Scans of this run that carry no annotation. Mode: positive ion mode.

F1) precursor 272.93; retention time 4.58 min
158.92(2) 193.95(4) 198.93(8) 216.94(18) 230.93(3) 234.95(100) 235.95(4) 237.94(2) 239.94(4) 248.94(3) 250.94(3) 252.96(38) 262.92(3) 269.92(5) 270.43(2)

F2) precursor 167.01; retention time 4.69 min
84.96(100) 102.97(16) 120.98(9) 124.98(3) 133.98(5) 142.98(11)

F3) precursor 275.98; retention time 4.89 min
84.96(2) 198.93(11) 216.94(11) 234.95(100) 235.95(8) 236.95(8) 248.94(2) 252.96(31) 253.96(3) 254.96(3) 257.97(4)

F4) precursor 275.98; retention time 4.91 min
99.99(2) 198.93(7) 216.94(12) 217.94(2) 230.93(2) 232.93(3) 234.90(2) 234.95(100) 235.95(11) 236.95(6) 248.94(2) 252.96(37) 253.96(5) 254.96(2) 257.96(2)

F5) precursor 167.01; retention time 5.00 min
84.96(100) 102.97(20) 120.98(9) 133.98(6) 138.99(3) 142.98(11)

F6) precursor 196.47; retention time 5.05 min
107.05(16) 120.95(10) 135.04(17) 138.97(17) 156.97(36) 170.96(5) 172.97(8) 174.98(100) 176.98(6) 192.98(12)

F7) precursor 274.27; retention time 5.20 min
84.96(2) 88.08(4) 106.09(4) 125.76(2) 198.93(10) 216.94(11) 234.95(100) 235.95(6) 239.93(2) 248.94(5) 252.96(29) 256.26(7) 257.27(2) 257.96(2) 269.92(4) 274.27(50)

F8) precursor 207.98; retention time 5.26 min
84.96(62) 102.97(9) 120.95(10) 138.96(18) 156.98(28) 158.99(16) 166.96(8) 174.98(100) 176.98(8) 184.97(38)

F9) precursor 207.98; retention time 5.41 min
84.96(44) 102.97(12) 104.96(6) 120.98(9) 122.97(9) 138.97(9) 156.98(18) 158.99(9) 166.96(8) 170.97(8) 172.97(7) 174.98(100) 175.99(5) 184.97(38)

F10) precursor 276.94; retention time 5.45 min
84.96(3) 170.96(2) 198.93(10) 212.91(2) 216.94(13) 230.93(5) 234.91(3) 234.95(100) 235.95(10) 236.95(7) 248.94(3) 252.93(4) 252.96(27) 269.92(3)

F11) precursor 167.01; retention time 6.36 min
84.96(100) 85.96(3) 102.97(29) 120.98(5) 138.99(5) 142.98(15)

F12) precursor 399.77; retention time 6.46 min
86.10(20) 125.00(15) 163.02(18) 181.03(8) 184.07(14) 198.97(12) 216.98(9) 295.19(5) 301.91(5) 313.21(23) 321.21(19) 331.22(49) 332.22(10) 337.20(21) 339.22(100) 340.22(21) 341.21(7) 351.87(5) 357.23(59) 358.23(11) 359.24(5) 379.31(9)

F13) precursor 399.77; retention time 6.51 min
86.10(14) 125.00(12) 163.02(33) 181.02(7) 184.07(15) 198.96(7) 216.98(9) 292.90(7) 295.19(6) 313.20(15) 321.21(13) 331.22(47) 332.22(7) 337.20(20) 338.21(7) 339.22(100) 340.22(21) 343.20(8) 349.23(7) 357.23(32) 358.23(10) 379.32(9)

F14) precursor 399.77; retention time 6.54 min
86.10(11) 125.00(17) 158.54(5) 163.01(20) 166.54(5) 180.96(6) 184.07(17) 216.98(7) 283.90(5) 292.90(6) 295.19(10) 313.21(12) 321.21(17) 331.22(34) 332.22(7) 337.21(20) 339.22(100) 340.22(19) 341.23(5) 349.22(4) 357.23(42) 358.23(5)

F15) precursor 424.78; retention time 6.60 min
86.10(14) 125.00(20) 163.02(18) 181.03(7) 184.07(11) 190.96(12) 299.90(8) 313.20(11) 331.22(29) 339.22(10) 343.19(100) 344.20(20) 345.21(17) 346.21(8) 357.23(7) 361.21(44) 362.21(12) 363.22(9) 371.23(23) 385.28(7) 389.24(11) 419.26(8)

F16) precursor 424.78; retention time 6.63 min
71.07(7) 86.10(13) 125.00(8) 138.53(6) 163.02(14) 184.07(13) 250.94(6) 299.90(8) 313.21(9) 331.21(29) 337.21(6) 339.22(9) 343.20(100) 344.20(17) 345.20(10) 349.23(7) 361.20(36) 362.20(7) 363.22(10) 365.23(7) 371.23(19) 389.24(11)

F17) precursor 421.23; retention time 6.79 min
86.10(28) 125.00(17) 146.98(6) 158.54(9) 163.01(31) 184.07(13) 295.19(6) 313.20(14) 321.14(10) 321.21(17) 331.22(27) 337.20(6) 339.22(100) 340.22(16) 343.19(38) 344.20(6) 357.23(44) 358.24(9) 361.21(20) 371.23(8) 419.25(8) 421.23(12)

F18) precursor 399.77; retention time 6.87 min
86.10(25) 104.11(5) 125.00(14) 138.53(5) 163.02(30) 166.54(5) 180.96(5) 181.03(7) 184.07(12) 198.97(5) 216.97(5) 295.19(5) 311.19(6) 313.20(17) 321.21(20) 331.21(33) 332.21(5) 337.20(15) 339.22(100) 340.22(25) 357.23(50) 358.24(9)

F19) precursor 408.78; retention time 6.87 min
86.10(9) 125.00(16) 138.53(9) 163.01(18) 180.95(4) 181.02(9) 184.07(12) 198.97(6) 216.98(9) 258.04(8) 264.27(4) 295.19(4) 313.21(52) 314.21(11) 331.21(100) 332.22(12) 337.21(12) 339.22(6) 345.21(4) 349.22(7) 357.23(4) 363.22(4)

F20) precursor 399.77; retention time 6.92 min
71.07(3) 86.10(10) 125.00(15) 163.02(27) 180.96(3) 181.03(3) 184.07(14) 198.97(5) 216.98(3) 295.19(4) 313.20(19) 321.21(10) 322.21(6) 331.22(32) 332.22(8) 337.20(10) 338.21(3) 339.22(100) 340.22(20) 343.21(4) 357.23(37) 358.23(5)

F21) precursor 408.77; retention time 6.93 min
86.10(16) 125.00(18) 162.95(4) 163.02(17) 180.96(4) 184.07(14) 198.97(7) 216.98(6) 232.94(7) 264.27(4) 276.65(4) 295.20(13) 313.21(31) 314.21(6) 331.22(100) 332.22(15) 337.20(14) 339.22(7) 345.21(4) 349.22(11) 357.23(4) 371.27(5)

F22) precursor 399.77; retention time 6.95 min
86.10(24) 125.00(18) 138.53(6) 163.01(29) 180.96(4) 181.03(8) 184.07(13) 198.97(5) 216.98(5) 295.19(5) 313.20(17) 321.21(23) 322.21(5) 331.22(43) 332.22(6) 337.20(16) 338.21(5) 339.22(100) 340.22(23) 343.21(5) 357.23(43) 358.24(9)

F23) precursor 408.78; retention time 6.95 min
86.10(7) 138.53(4) 163.01(23) 180.96(9) 184.07(9) 198.97(7) 216.98(7) 232.94(9) 243.64(6) 258.04(8) 264.27(8) 295.19(13) 313.21(38) 314.21(7) 331.22(100) 332.22(16) 337.21(19) 339.22(9) 349.23(9) 361.21(5) 363.22(5) 367.19(5)

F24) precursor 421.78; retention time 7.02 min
86.10(21) 125.00(22) 163.02(38) 181.03(8) 184.08(20) 198.97(5) 216.98(9) 313.20(14) 321.21(17) 331.22(35) 337.21(10) 339.22(100) 340.23(21) 341.23(7) 343.19(58) 344.20(10) 357.23(40) 358.24(5) 361.20(26) 362.20(6) 371.23(15) 419.25(9)

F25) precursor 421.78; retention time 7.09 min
86.10(16) 125.00(22) 158.55(6) 163.02(27) 180.96(9) 181.03(14) 184.07(19) 198.97(9) 216.98(9) 313.20(14) 321.21(11) 331.22(34) 332.22(6) 339.22(100) 340.22(22) 343.20(66) 344.19(7) 357.23(41) 358.23(14) 361.21(31) 371.23(14) 419.26(9)

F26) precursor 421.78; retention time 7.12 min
86.10(20) 125.00(21) 163.02(26) 181.03(9) 184.07(17) 198.97(12) 216.98(6) 313.20(16) 321.21(18) 331.22(42) 339.22(100) 340.22(17) 343.19(51) 344.20(12) 345.21(6) 357.23(53) 358.23(8) 361.20(27) 362.21(6) 371.23(11) 389.24(7) 419.26(8)

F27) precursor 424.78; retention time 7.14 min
86.10(17) 125.00(19) 163.02(30) 180.96(7) 181.03(8) 184.07(13) 198.97(7) 216.98(6) 331.22(16) 337.21(6) 339.22(10) 341.24(9) 343.19(100) 344.20(35) 345.21(16) 359.25(8) 361.20(58) 362.21(11) 363.22(18) 371.23(29) 385.28(6) 389.24(14)

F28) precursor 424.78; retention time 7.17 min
86.10(26) 125.00(25) 163.02(28) 180.96(5) 184.07(12) 198.97(9) 258.04(7) 313.21(8) 331.21(17) 337.20(6) 339.22(10) 341.24(6) 343.20(100) 344.20(27) 345.21(17) 361.20(52) 362.21(11) 363.22(14) 371.22(31) 372.23(6) 389.24(10) 419.25(6)

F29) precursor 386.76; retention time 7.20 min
86.10(8) 104.11(11) 125.00(13) 138.53(8) 163.02(27) 180.96(5) 184.07(10) 198.97(14) 216.98(8) 250.93(9) 267.65(5) 283.26(5) 295.19(18) 303.18(8) 311.19(4) 313.21(42) 314.21(8) 331.22(100) 332.22(17) 335.21(5) 337.20(9) 349.22(8)

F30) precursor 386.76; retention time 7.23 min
86.10(7) 125.00(12) 138.53(6) 154.94(5) 163.02(15) 166.54(4) 180.96(4) 181.03(5) 184.07(8) 198.97(5) 216.98(5) 242.06(4) 258.04(3) 264.27(5) 295.20(13) 303.18(5) 313.20(39) 331.21(100) 332.22(8) 337.20(5) 349.22(6)

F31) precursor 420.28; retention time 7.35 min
86.10(17) 125.00(17) 158.55(5) 163.02(23) 166.54(7) 180.96(5) 181.02(6) 184.07(15) 271.65(4) 295.19(4) 313.21(16) 319.19(5) 321.21(18) 331.22(36) 339.22(100) 340.22(16) 343.20(13) 349.22(5) 357.23(52) 358.24(11) 361.21(10) 371.23(10)

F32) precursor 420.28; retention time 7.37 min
86.10(13) 125.00(12) 138.53(5) 163.01(18) 180.96(5) 181.03(5) 184.07(11) 198.97(6) 271.65(4) 313.20(9) 321.21(14) 331.22(32) 337.21(4) 339.22(100) 340.22(24) 341.22(5) 343.19(13) 357.23(27) 358.23(5) 361.21(6) 371.22(4) 420.27(4)

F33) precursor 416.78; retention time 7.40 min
86.10(21) 104.11(12) 125.00(11) 138.53(5) 163.02(15) 184.07(10) 198.97(6) 210.97(7) 258.04(6) 313.21(11) 321.21(15) 327.21(5) 331.22(34) 339.22(100) 340.22(23) 343.19(29) 344.19(6) 357.23(31) 358.23(6) 361.20(14) 367.20(5) 369.21(6)

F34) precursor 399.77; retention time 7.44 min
86.10(15) 125.00(16) 138.53(4) 157.54(4) 158.55(3) 163.02(21) 181.03(5) 184.07(14) 198.97(4) 216.98(5) 295.20(4) 313.20(17) 321.21(17) 322.22(4) 331.21(35) 332.22(6) 337.20(16) 339.22(100) 340.22(20) 341.23(3) 357.23(45) 358.24(9)

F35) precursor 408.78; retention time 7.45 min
86.10(13) 125.00(14) 138.53(9) 147.53(4) 163.02(17) 184.07(19) 216.98(9) 240.03(4) 264.27(4) 295.19(13) 313.16(4) 313.20(42) 314.21(4) 319.19(7) 331.18(8) 331.22(100) 332.22(19) 337.21(22) 338.21(4) 339.22(9) 349.22(8) 371.26(6)

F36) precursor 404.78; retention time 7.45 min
86.10(17) 104.11(6) 125.00(13) 147.53(6) 162.95(10) 163.01(19) 180.96(8) 184.07(18) 198.97(10) 216.98(9) 258.04(7) 295.19(12) 313.20(60) 314.21(9) 331.22(100) 332.22(18) 337.21(16) 338.21(7) 343.19(21) 344.20(5) 349.23(10) 361.21(14)

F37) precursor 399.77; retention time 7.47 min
86.10(22) 125.00(21) 138.53(4) 158.55(4) 163.02(22) 180.96(5) 181.03(6) 184.07(11) 198.97(5) 216.98(5) 295.19(7) 313.20(14) 321.21(17) 322.21(4) 331.22(43) 332.22(8) 337.20(11) 339.22(100) 340.22(22) 349.23(4) 357.23(43) 358.24(9)

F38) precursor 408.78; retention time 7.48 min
86.10(15) 125.00(11) 138.53(7) 158.55(5) 163.02(21) 180.96(10) 181.03(7) 184.07(10) 198.97(8) 216.98(8) 258.04(5) 264.27(5) 295.19(15) 313.20(41) 314.21(6) 331.22(100) 332.22(17) 337.21(17) 338.21(5) 339.22(12) 349.23(10) 355.21(6)

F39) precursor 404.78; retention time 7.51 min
71.07(5) 86.10(12) 104.11(6) 125.00(16) 138.53(6) 158.55(4) 163.02(18) 180.96(4) 184.07(12) 198.97(5) 216.98(5) 258.04(5) 295.20(7) 313.20(41) 331.22(100) 332.22(13) 337.20(18) 343.20(21) 344.20(5) 349.23(13) 355.21(4) 361.20(9)

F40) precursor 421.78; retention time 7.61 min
86.10(15) 125.00(13) 163.02(21) 181.03(6) 184.07(16) 216.98(8) 295.19(5) 313.20(11) 321.21(16) 331.21(33) 332.22(9) 339.22(100) 340.23(21) 343.19(53) 344.20(9) 345.21(6) 357.23(41) 358.23(10) 361.21(25) 362.21(5) 371.23(8) 419.26(13)

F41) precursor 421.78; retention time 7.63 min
86.10(24) 125.00(22) 138.53(6) 163.01(32) 180.96(6) 181.02(9) 184.07(16) 216.98(9) 313.21(17) 321.21(16) 331.21(36) 339.22(100) 340.23(20) 341.23(7) 343.19(63) 344.20(10) 357.23(53) 361.21(27) 362.21(6) 371.23(12) 389.24(6) 419.25(10)

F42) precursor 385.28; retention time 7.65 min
86.09(11) 104.11(5) 125.00(14) 136.93(8) 138.53(9) 147.53(3) 163.02(14) 180.96(4) 181.03(4) 184.07(5) 190.97(6) 198.97(5) 295.19(8) 313.20(41) 314.21(11) 331.22(100) 332.22(15) 349.22(4) 376.28(5) 385.29(5)

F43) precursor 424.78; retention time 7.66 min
86.10(20) 104.11(4) 125.00(16) 163.01(30) 180.96(5) 181.03(6) 184.07(16) 198.97(4) 258.04(4) 313.21(5) 331.21(9) 339.22(10) 343.19(100) 344.20(20) 345.21(13) 359.25(9) 361.20(45) 362.21(10) 363.22(10) 371.23(22) 372.23(6) 389.23(5)

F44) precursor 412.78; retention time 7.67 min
86.10(20) 125.00(18) 138.53(22) 163.02(46) 180.96(19) 184.07(15) 198.97(18) 216.98(25) 258.04(19) 264.27(17) 337.20(100) 338.21(25) 339.22(67) 340.22(16) 345.21(17) 357.23(25) 359.25(18) 362.26(34) 362.76(19) 371.27(46) 371.76(18) 380.27(15)

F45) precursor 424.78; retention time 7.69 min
86.10(24) 95.09(5) 125.00(29) 138.53(6) 162.95(6) 163.02(28) 181.03(7) 184.07(20) 313.20(7) 331.21(15) 339.22(10) 343.19(100) 344.20(20) 345.21(15) 359.25(8) 361.20(55) 362.20(13) 363.22(14) 371.23(20) 372.23(9) 389.24(10) 419.26(7)

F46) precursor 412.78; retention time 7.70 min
86.10(23) 125.00(18) 138.53(11) 163.02(28) 180.96(26) 184.07(31) 198.97(20) 216.98(21) 258.04(11) 264.27(17) 319.19(17) 321.21(14) 331.22(13) 337.20(100) 338.21(16) 339.22(63) 345.21(15) 357.23(33) 362.26(34) 362.76(11) 371.27(28) 371.77(21)

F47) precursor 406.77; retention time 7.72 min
86.10(13) 104.11(4) 125.00(11) 138.53(3) 163.02(19) 166.54(3) 180.96(4) 181.02(4) 184.07(17) 216.98(6) 258.04(5) 295.19(12) 313.21(45) 314.21(5) 331.22(100) 332.22(19) 333.21(3) 337.20(10) 339.22(5) 343.19(4) 349.23(8) 361.21(3)

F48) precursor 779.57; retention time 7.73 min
86.10(9) 146.98(53) 164.99(3) 184.07(100) 185.08(5) 265.25(2) 467.26(2) 478.33(8) 479.34(3) 504.35(11) 505.35(2) 526.33(3) 577.52(24) 578.52(6) 597.48(3) 599.50(33) 600.50(9) 651.44(3) 721.49(2) 723.49(35) 724.50(9) 779.56(4)

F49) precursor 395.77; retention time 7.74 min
86.10(17) 125.00(31) 136.93(8) 137.00(8) 163.01(34) 166.07(8) 181.03(9) 184.07(17) 216.98(10) 258.04(8) 295.19(7) 313.21(28) 321.22(13) 331.22(66) 332.22(9) 337.20(32) 338.21(10) 339.22(100) 340.22(15) 349.23(11) 357.23(44) 358.23(11)

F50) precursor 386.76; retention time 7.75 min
86.10(6) 125.00(10) 163.02(17) 172.95(4) 180.96(4) 184.07(14) 216.98(7) 295.20(14) 313.20(42) 314.21(4) 317.20(3) 331.22(100) 332.22(26) 335.21(4) 349.23(8)

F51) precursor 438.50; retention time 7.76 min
86.10(4) 125.00(11) 136.93(5) 163.01(10) 184.07(9) 321.21(5) 331.21(5) 339.22(8) 343.19(6) 357.23(4) 363.22(7) 367.19(9) 369.21(6) 371.23(6) 372.23(3) 397.24(5) 438.50(100)

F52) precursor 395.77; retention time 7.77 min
86.10(14) 125.00(15) 138.53(11) 163.01(21) 172.95(8) 180.96(7) 181.03(9) 184.07(13) 190.96(9) 198.97(11) 216.98(7) 311.19(11) 313.21(16) 319.19(8) 321.21(17) 331.21(31) 332.22(9) 337.21(27) 339.22(100) 357.23(35) 358.24(9) 361.21(7)

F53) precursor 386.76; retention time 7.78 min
86.10(12) 104.11(6) 125.00(14) 138.53(6) 162.95(3) 163.01(19) 166.54(3) 180.96(4) 184.07(6) 198.97(6) 216.98(4) 224.10(5) 232.93(4) 264.27(5) 295.20(11) 313.20(42) 314.21(7) 331.16(5) 331.21(100) 332.22(24) 333.21(4) 349.22(12)

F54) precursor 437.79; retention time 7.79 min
86.10(32) 125.00(50) 138.53(24) 163.02(56) 172.95(32) 180.96(25) 184.07(43) 190.96(25) 242.28(39) 331.21(79) 337.20(32) 339.22(51) 357.23(31) 363.22(33) 367.19(100) 369.21(39) 371.22(65) 398.25(33)

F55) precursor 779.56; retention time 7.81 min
86.10(7) 146.98(48) 164.99(4) 184.07(100) 185.08(4) 239.24(2) 478.33(8) 479.34(3) 504.34(10) 505.35(4) 526.33(2) 577.52(25) 578.52(6) 597.48(3) 599.50(33) 600.51(10) 723.50(35) 724.50(10) 725.50(2) 779.55(4)

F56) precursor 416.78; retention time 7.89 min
86.10(12) 104.10(5) 125.00(16) 158.55(6) 163.02(29) 166.54(5) 184.07(16) 198.97(8) 216.98(5) 313.20(17) 321.21(15) 327.22(8) 331.22(26) 337.21(8) 339.22(100) 340.22(15) 343.20(15) 357.23(37) 358.24(8) 361.20(10) 368.87(5) 371.23(6)

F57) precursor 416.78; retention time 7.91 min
86.10(15) 125.00(19) 154.94(9) 163.02(33) 166.55(7) 184.07(23) 216.98(9) 295.20(7) 313.21(17) 321.21(27) 327.22(10) 331.21(44) 332.22(9) 339.22(100) 340.22(15) 341.22(6) 343.17(6) 343.20(10) 357.19(6) 357.23(49) 358.24(8) 361.20(8)

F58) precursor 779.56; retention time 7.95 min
86.10(6) 125.00(2) 146.98(60) 164.99(5) 184.07(100) 185.08(4) 239.24(3) 265.25(2) 467.25(2) 478.33(7) 504.34(8) 505.35(3) 526.33(2) 577.52(30) 578.52(9) 599.50(37) 600.51(11) 721.48(3) 723.50(42) 724.50(12) 725.50(2) 779.56(3)

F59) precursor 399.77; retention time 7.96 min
86.10(14) 125.00(15) 138.53(5) 163.02(22) 180.96(3) 181.03(6) 184.07(11) 198.97(4) 216.98(5) 295.19(4) 313.21(17) 314.21(4) 321.21(15) 322.21(5) 331.21(40) 332.22(7) 337.20(6) 339.22(100) 340.22(23) 341.22(3) 357.23(42) 358.23(9)

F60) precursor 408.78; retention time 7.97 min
86.10(15) 125.00(14) 138.53(9) 163.02(28) 181.03(6) 184.07(13) 198.97(7) 216.98(8) 264.27(7) 295.20(14) 313.20(61) 314.21(13) 319.20(8) 331.22(100) 332.22(22) 337.21(22) 338.21(6) 339.22(14) 349.22(9) 350.22(5) 355.21(6) 371.26(6)

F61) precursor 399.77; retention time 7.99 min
86.10(10) 125.00(16) 138.53(3) 163.02(22) 181.02(4) 184.07(11) 198.97(4) 216.98(4) 295.19(5) 313.20(17) 314.21(3) 321.21(17) 322.22(5) 331.22(35) 332.22(6) 337.20(6) 339.22(100) 340.22(20) 341.23(3) 349.23(3) 357.23(43) 358.23(9)

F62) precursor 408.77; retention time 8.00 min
86.10(15) 125.00(8) 138.53(5) 163.02(17) 181.03(5) 184.07(10) 198.97(5) 258.04(6) 264.27(5) 295.20(10) 313.20(46) 314.21(4) 319.20(4) 331.22(100) 332.22(16) 337.21(21) 339.22(11) 349.22(7) 357.23(5) 362.26(6) 362.76(4) 371.26(4)

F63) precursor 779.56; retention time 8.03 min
86.10(8) 146.98(59) 164.99(5) 184.07(100) 185.08(5) 239.24(2) 467.25(3) 478.33(7) 504.35(6) 505.35(3) 577.52(28) 578.52(7) 579.53(2) 599.50(41) 600.50(11) 721.48(2) 723.49(40) 724.50(13) 725.51(3) 779.56(3)

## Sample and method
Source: Mus musculus
Mass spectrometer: impact
Preparation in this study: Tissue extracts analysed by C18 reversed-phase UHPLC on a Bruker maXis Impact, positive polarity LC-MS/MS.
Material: cervix
Method: C18 RP-UHPLC positive maXis Impact
Treatment: GBS colonization
